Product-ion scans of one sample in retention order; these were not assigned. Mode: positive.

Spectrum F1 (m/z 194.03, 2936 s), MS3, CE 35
122.0631 6
148.1280 9
152.0719 100
165.9857 4
176.1743 2

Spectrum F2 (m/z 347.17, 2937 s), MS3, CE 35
124.0245 9
166.0098 71
194.1707 100
329.2309 44

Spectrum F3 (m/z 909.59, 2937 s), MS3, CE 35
820.2814 100

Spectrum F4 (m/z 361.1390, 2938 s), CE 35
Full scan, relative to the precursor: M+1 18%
178.0543 10
255.2241 6
273.0964 8
283.2080 15
297.1946 8
301.1290 8
315.1750 32
325.1856 13
333.1573 100
343.2356 98

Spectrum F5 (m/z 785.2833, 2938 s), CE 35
308.3295 3
478.2827 100
572.8331 3
626.3718 2
658.2241 3
683.7211 2
687.2094 3
706.5972 3
717.9998 5
739.9595 2
743.5342 4
745.4892 6
752.0332 2
766.2980 3
776.5594 2

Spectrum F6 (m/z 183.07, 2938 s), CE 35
122.9835 15
141.8561 3
146.8756 4
154.9443 100
164.9271 10

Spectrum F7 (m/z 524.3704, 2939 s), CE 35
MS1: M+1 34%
184.0115 11
412.4651 3
450.5447 2
451.4594 3
465.6846 5
506.4827 100

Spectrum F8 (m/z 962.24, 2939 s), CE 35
519.2875 15
587.4525 29
749.2203 23
769.8552 44
795.1746 51
830.4946 15
838.4833 86
849.3544 100
859.1212 13
869.8436 16
880.8702 16
882.1169 83
908.0711 44
917.1151 20
919.3796 7
927.4122 34
931.7798 19
935.3431 15
943.5056 26
944.8232 80

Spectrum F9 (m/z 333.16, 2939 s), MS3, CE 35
255.1703 22
273.1640 41
279.2626 7
297.1383 14
315.1884 100

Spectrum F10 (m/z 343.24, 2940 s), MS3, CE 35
178.0985 10
255.0158 7
271.1033 5
273.0457 4
283.2014 70
297.2117 16
298.7800 3
301.1871 12
315.2271 100
325.1657 33

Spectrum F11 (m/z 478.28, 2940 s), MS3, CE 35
175.0692 21
232.1224 15
251.3126 33
269.4543 6
279.1533 32
289.8536 9
297.1511 100
304.3009 32
325.2371 15
347.3585 14
405.2806 20
406.3264 11
432.2442 2
433.5771 33
434.4812 13
442.2351 13
444.7778 4
460.4369 95
463.4286 4

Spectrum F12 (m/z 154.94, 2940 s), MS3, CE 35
94.9027 3
122.8619 100
139.9183 11

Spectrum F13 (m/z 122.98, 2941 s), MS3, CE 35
77.0344 3
94.9445 100

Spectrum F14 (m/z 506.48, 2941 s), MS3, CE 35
136.0302 13
146.2442 7
434.4482 4
447.3000 100
462.4970 4
498.4297 14

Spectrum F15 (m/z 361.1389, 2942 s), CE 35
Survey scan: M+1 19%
178.0490 12
255.2545 7
273.1257 10
283.2502 14
297.1617 9
301.2522 10
315.1772 32
325.2314 11
333.1700 100
343.1476 86

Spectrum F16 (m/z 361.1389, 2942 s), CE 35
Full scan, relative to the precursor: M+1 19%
178.0541 9
179.0810 3
255.1892 5
256.1551 5
273.1476 5
274.1183 12
283.1450 7
284.1782 12
297.1079 5
298.1931 12
299.3246 3
301.2606 3
302.2547 11
315.1958 27
316.2827 35
325.2007 8
326.1258 13
330.7953 5
333.2237 52
334.1752 95
343.1949 52
344.1980 100
353.3566 3

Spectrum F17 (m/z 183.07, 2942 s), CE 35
122.9348 13
146.9661 4
155.0101 100
164.9997 7

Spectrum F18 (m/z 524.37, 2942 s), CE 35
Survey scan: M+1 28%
184.0475 9
437.7378 3
465.4409 3
467.8207 2
506.4043 100

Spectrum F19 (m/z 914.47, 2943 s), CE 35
502.0818 5
539.6481 3
561.7086 6
590.6583 5
609.5580 5
634.8203 5
712.5030 3
713.5922 6
725.0453 5
726.4827 3
741.4225 6
770.5412 3
778.5386 9
790.9803 7
800.0674 100
801.6890 5
804.6466 5
855.3072 9
864.6208 8
865.3055 9
868.4725 4
870.0438 9
887.7191 33
890.2743 5
897.0800 3
899.1347 4
902.2017 11
912.2183 4

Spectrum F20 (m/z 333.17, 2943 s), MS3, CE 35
255.0777 25
273.1099 42
279.1138 4
297.1680 16
315.2499 100

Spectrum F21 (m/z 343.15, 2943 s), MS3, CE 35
178.0482 13
255.2535 5
273.1192 2
283.2133 57
297.1833 17
299.2186 2
301.1808 20
315.2395 100
325.1700 42

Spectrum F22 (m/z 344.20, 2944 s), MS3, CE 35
179.0128 6
209.2611 5
256.2010 10
274.1808 3
283.0590 10
284.1162 43
298.2006 28
302.0036 18
316.1975 100
326.1469 63

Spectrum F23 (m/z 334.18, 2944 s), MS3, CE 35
256.0534 20
273.4900 8
274.2488 20
279.9165 5
298.1240 12
316.1734 100

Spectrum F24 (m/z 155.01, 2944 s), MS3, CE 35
122.9569 100
139.9452 10

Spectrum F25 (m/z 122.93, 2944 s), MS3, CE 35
76.8878 5
94.9644 100
117.7703 3

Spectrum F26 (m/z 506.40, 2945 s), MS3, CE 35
166.5022 3
435.7346 7
447.3868 100

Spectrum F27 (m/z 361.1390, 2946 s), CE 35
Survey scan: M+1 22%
178.0470 12
179.0980 2
255.1050 6
256.1467 3
273.1642 8
274.1964 4
283.2329 15
284.1510 6
297.1873 8
298.2568 3
301.1731 6
302.2585 4
315.1875 32
316.1893 15
325.1181 14
326.1476 6
330.9624 2
333.1974 100
334.2046 42
343.1789 88
344.1676 47

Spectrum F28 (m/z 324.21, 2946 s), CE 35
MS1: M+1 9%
212.1107 3
268.1241 100

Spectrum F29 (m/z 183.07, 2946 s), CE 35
123.0030 15
141.9799 3
146.9431 3
154.9559 100
164.9848 8

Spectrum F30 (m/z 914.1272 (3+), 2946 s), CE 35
783.7484 9
799.9384 95
800.5891 7
803.4539 7
807.3044 7
864.4697 10
971.5381 9
1011.4514 7
1013.2112 7
1043.5679 6
1051.4279 11
1062.4033 8
1082.4152 8
1124.3649 31
1141.8939 10
1191.2118 10
1243.7881 6
1855.4377 19
1892.9792 13
1915.3010 22
1923.0920 95
1947.6527 26
1965.6368 26
1987.5261 7
1988.8235 9
1989.6498 12
1992.5123 100
1998.9553 9

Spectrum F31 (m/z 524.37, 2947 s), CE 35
184.0583 10
506.4114 100
507.2783 2
514.9628 4

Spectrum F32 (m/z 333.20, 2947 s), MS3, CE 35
255.1468 34
273.1896 41
297.0318 11
315.2327 100

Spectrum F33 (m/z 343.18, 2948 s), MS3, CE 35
178.0941 12
255.1893 5
273.2379 4
283.1529 62
284.0498 3
297.1770 20
301.1380 18
315.2173 100
325.0926 33

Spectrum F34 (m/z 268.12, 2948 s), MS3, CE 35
212.0853 100
252.2011 4

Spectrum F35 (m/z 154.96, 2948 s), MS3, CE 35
122.9325 100
140.0507 15

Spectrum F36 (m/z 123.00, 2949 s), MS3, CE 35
76.8176 5
94.9071 100

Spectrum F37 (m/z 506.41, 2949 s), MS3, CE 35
447.4723 100
448.4473 3
489.4730 5
497.4714 5

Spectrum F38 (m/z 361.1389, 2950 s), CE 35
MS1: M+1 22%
178.0478 12
179.1150 4
255.1891 5
256.2095 2
273.1658 7
274.0916 4
283.1578 14
284.2096 6
297.1636 8
298.1876 3
301.2467 6
302.2214 3
315.1628 32
316.1745 18
325.0888 13
326.1704 8
333.2014 100
334.2827 47
343.1689 84
344.2511 46

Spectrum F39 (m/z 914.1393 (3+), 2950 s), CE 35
799.9885 100
800.6230 38
864.6926 29
871.8673 11
888.0408 12
897.7819 4
981.3499 4
995.2341 5
1030.7469 8
1051.8694 6
1074.4979 5
1117.6405 4
1124.2671 38
1125.0179 5
1132.9095 4
1141.9121 9
1142.5770 14
1796.7258 8
1926.0336 83
1958.6013 5
1965.4358 4
1975.8225 28
1983.4801 5
1986.1428 6
1987.0403 7
1990.2440 5
1999.1418 21
1999.9413 4

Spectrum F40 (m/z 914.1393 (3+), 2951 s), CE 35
739.4586 7
799.9188 66
864.4417 22
865.3340 12
888.0125 9
896.1107 7
931.7932 7
968.3432 10
1017.7207 9
1025.1132 13
1069.4298 12
1070.7406 10
1114.1516 7
1124.2067 27
1142.4130 8
1145.6980 10
1843.0662 11
1872.8961 79
1875.7638 100
1876.4777 20
1922.2338 14
1938.5668 10
1944.1423 7
1947.6321 7
1984.6217 18
1989.4651 11
1994.7960 41
1996.9988 51

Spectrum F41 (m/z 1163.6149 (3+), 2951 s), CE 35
832.7351 6
967.3223 11
999.9507 4
1155.5913 5
1221.9778 5
1242.8661 11
1299.4429 4
1358.5825 7
1680.4635 4
1778.3021 9
1841.6824 13
1850.5427 6
1856.4128 4
1875.7323 81
1915.9767 6
1918.8668 100
1932.6794 47
1952.6664 7
1958.8582 15
1963.4313 26
1969.7976 4
1971.3068 4
1972.7156 11
1976.8925 6
1987.3948 11
1990.0521 14
1991.1176 14
1994.2037 4

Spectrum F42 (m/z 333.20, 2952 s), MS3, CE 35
255.1539 23
273.2026 31
279.3841 2
297.1329 9
298.0090 3
315.2603 100

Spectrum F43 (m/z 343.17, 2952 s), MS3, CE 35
178.0104 27
255.2514 6
283.1021 68
284.1785 20
289.8329 3
297.4855 6
302.3120 4
315.2467 100
316.3022 7
325.2270 29
326.2792 6

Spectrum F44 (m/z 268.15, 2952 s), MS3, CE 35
212.0546 100
252.1234 6

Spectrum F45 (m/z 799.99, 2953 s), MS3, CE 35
227.2475 4
376.2669 3
507.5571 4
524.0328 4
656.4547 5
660.0052 6
685.0580 18
717.8766 100
726.7267 5
727.7564 5
751.6467 29
790.9774 4

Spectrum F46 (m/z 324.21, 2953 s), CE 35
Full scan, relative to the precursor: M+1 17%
212.1677 3
268.1606 100

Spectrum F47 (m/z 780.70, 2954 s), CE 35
462.4061 11
642.1545 12
659.3901 12
667.5806 22
673.0247 11
695.3799 15
700.5948 10
715.9036 18
716.6570 15
718.1950 11
719.4981 14
722.1562 39
722.9915 11
725.7925 62
726.5760 21
727.4462 12
729.2802 35
736.4097 11
743.9422 10
749.7066 21
750.5157 26
751.6396 18
755.0922 33
755.9509 12
762.4869 26
763.9156 100
764.6269 41
770.5961 14

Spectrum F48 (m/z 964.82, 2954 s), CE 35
811.1592 100
895.9824 81
947.4189 48

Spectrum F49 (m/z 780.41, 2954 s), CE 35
274.1256 14
311.3289 8
478.0970 15
510.0836 21
559.4318 7
591.4897 42
605.0062 77
631.3143 11
653.8817 47
666.8075 40
668.0510 9
673.2853 19
694.9489 77
708.8881 32
713.8445 40
716.1390 39
722.8594 9
725.4606 70
726.0972 12
730.5646 16
731.1816 8
742.8024 11
748.2233 36
749.6353 39
751.6564 28
755.6563 41
762.1115 26
763.6609 100

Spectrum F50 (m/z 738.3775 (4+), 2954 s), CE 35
711.5908 36
713.4826 3
718.4759 5
720.8673 5
729.4363 100
730.1736 12
805.2895 3
823.5975 3
881.0948 4
887.2183 19
888.4523 3
910.5950 3
914.7033 5
920.8760 19
954.6815 4
1756.3323 3
1897.8370 8
1909.9493 10
1912.9426 5
1921.1637 3
1931.2566 3
1940.9210 18
1950.1119 3
1968.2970 3
1972.3214 20
1975.7483 17
1994.5638 5
1998.4886 4

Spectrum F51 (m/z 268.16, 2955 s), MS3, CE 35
183.9925 4
212.0927 100
252.2933 2

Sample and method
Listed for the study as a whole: food metagenome, blank sample
Mass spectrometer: LTQ-FT (Thermo Fisher Scientific)
Sample: organism: food metagenome; food: Pork sausage Vienna
Study: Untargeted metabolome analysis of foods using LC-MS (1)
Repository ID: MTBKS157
